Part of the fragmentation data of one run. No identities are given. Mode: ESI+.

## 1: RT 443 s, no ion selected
150.100  999
156.100  474
194.000  68
208.000  25

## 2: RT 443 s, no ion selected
150.100  999
156.100  718
194.000  95
208.000  13

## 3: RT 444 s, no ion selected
150.100  999
156.100  481
194.000  102
208.000  33

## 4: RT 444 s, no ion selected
150.100  999
156.100  457
194.000  114
208.000  54

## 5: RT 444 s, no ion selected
150.100  999
156.100  663
194.000  148
208.000  48

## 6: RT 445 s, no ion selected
150.100  999
156.100  612
194.000  158
208.000  60

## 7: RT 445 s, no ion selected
150.100  999
156.100  596
194.000  70
208.000  45

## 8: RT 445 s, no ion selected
150.100  999
156.100  435
194.000  54
208.000  23

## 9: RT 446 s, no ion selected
150.100  999
156.100  558
194.000  125
208.000  22

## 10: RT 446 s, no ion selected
150.100  999
156.100  565
194.000  114
208.000  32

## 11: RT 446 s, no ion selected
150.100  999
156.100  574
194.000  114
208.000  35

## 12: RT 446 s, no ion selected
150.100  999
156.100  492
194.000  72
208.000  27

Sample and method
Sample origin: Mus musculus
Mass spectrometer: Waters Xevo-TQ-S
Preparation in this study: Frozen liver (~25 mg) extracted with methanol:water:chloroform with 13C/15N amino acid internal standards; polar phase dried, reconstituted in tributylamine/acetic acid; ion-pair reversed-phase UPLC (HSS T3) on Xevo TQ-S.
Time: 28 days
Treatment: TCDD
Material: Liver
Dose: 1.0 microgram per kilogram
Method: ion-pair reversed phase LC-MS/MS, Xevo TQ-S
Project: Prj171 Mm TCDD RDDR-28D Male
